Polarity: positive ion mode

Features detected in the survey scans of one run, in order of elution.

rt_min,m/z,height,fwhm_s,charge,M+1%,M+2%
3.32,341.132,3.1e3,2,-,-,-
3.33,705.226,1.9e4,2,-,-,-
3.33,846.070,1.5e4,4,-,-,-
3.33,714.733,7.9e3,4,-,-,-
3.33,743.396,7.8e3,2,3,115,-
3.33,857.473,7.3e3,4,-,-,-
3.33,714.894,4.6e3,3,-,-,-
3.33,952.630,4.4e3,5,-,-,-
3.33,952.749,3.8e3,3,-,-,-
3.33,247.086,3.7e3,4,-,-,-
3.33,769.153,2.0e4,4,-,-,-
3.33,185.114,1.8e4,3,-,-,-
3.33,845.965,1.7e4,4,-,-,-
3.33,769.337,1.7e4,2,-,-,-
3.33,705.396,1.2e4,2,-,-,-
3.33,939.957,8.9e3,6,-,-,-
3.33,857.368,7.5e3,3,-,-,-
3.33,939.848,7.3e3,4,-,-,-
3.33,857.576,6.2e3,2,-,-,-
3.33,952.523,5.9e3,4,-,-,-
3.33,779.791,5.1e3,2,-,-,-
3.33,659.826,4.7e3,3,-,-,-
3.33,857.771,3.7e3,3,-,-,-
3.33,830.511,3.3e3,3,-,-,-
3.34,650.975,8.1e3,5,-,-,-
3.34,939.743,6.6e3,4,-,-,-
3.34,769.710,3.2e3,3,-,-,-
3.34,273.955,5.2e3,9,-,-,-
3.35,240.150,2.2e4,3,1,15,-
3.35,705.310,1.4e4,2,-,-,-
3.35,529.295,3.6e3,2,-,-,-
3.36,279.096,7.8e3,3,-,-,-
3.36,536.280,6.4e3,2,2,58,-
3.36,705.475,6.3e3,2,-,-,-
3.36,243.088,3.3e3,2,-,-,-
3.36,602.328,3.0e3,2,-,-,-
3.36,490.276,8.2e3,2,2,56,-
3.36,948.073,3.2e3,2,3,90,-
3.37,641.250,3.2e3,1,3,86,-
3.37,594.549,3.1e3,2,2,49,-
3.37,942.386,6.7e3,2,2,72,-
3.37,940.298,4.7e3,7,-,-,-
3.38,998.684,6.9e3,3,-,-,-
3.38,218.151,6.0e3,2,-,-,-
3.38,341.132,4.0e3,2,-,-,-
3.38,940.069,8.3e3,6,-,-,-
3.38,218.974,4.3e3,10,-,-,-
3.38,614.836,3.6e3,1,2,64,-
3.39,998.563,5.9e3,4,-,-,-
3.39,754.969,7.6e3,5,-,-,-
3.39,922.618,6.1e3,3,-,-,-
3.39,922.733,5.9e3,4,-,-,-
3.39,830.760,4.7e3,4,-,-,-
3.39,129.978,4.6e3,228,-,-,-
3.39,755.421,4.0e3,2,-,-,-
3.40,922.509,6.8e3,4,-,-,-
3.40,922.845,4.4e3,4,-,-,-
3.40,255.010,3.3e3,18,-,-,-
3.41,830.358,9.1e3,4,-,-,-
3.41,427.675,6.3e3,2,-,-,-
3.41,584.354,1.2e4,2,3,92,-
3.42,237.002,5.2e3,4,-,-,-
3.42,282.903,3.3e3,7,-,-,-
3.42,272.936,8.8e3,5,-,-,-
3.43,203.063,1.7e4,3,1,14,-
3.43,202.013,5.0e3,123,-,-,-
3.43,542.716,4.0e3,2,2,44,-
3.43,805.390,5.2e3,3,-,-,-
3.43,805.187,4.9e3,1,-,-,-
3.43,257.979,4.5e3,7,-,-,-
3.44,638.359,6.5e3,1,-,-,-
3.44,805.378,4.2e3,3,-,-,-
3.44,575.579,4.6e3,2,-,-,-
3.44,575.331,3.7e3,2,2,84,-
3.45,637.866,3.8e3,3,-,-,-
3.45,460.464,3.2e3,2,-,-,-
3.47,746.765,3.6e3,2,3,73,-
3.47,573.278,4.0e3,2,2,65,-
3.48,229.142,4.7e3,8,-,-,-
3.48,592.251,3.1e3,1,-,-,-
3.48,304.247,1.1e4,2,-,-,-
3.49,272.933,8.8e3,3,-,-,-
3.50,331.206,9.5e3,4,-,-,-
3.51,273.955,4.9e3,6,-,-,-
3.51,98.984,4.8e3,3,-,-,-
3.51,256.954,3.4e3,12,-,-,-
3.52,198.939,1.7e4,1,-,-,-
3.52,188.918,1.2e4,2,-,-,-
3.52,318.876,1.1e4,2,-,-,-
3.52,100.111,5.7e3,1,-,-,-
3.52,192.939,5.3e3,2,-,-,-
3.52,302.078,3.1e3,1,-,-,-
3.52,167.013,1.9e4,253,-,-,-
3.52,176.553,5.0e3,106,-,-,-
3.52,218.974,4.6e3,9,-,-,-
3.52,90.526,4.5e3,105,-,-,-
3.53,551.321,3.9e3,2,3,69,-
3.53,551.482,3.8e3,1,-,-,-
3.53,661.376,3.6e3,2,-,-,-
3.54,193.129,6.9e3,2,-,-,-
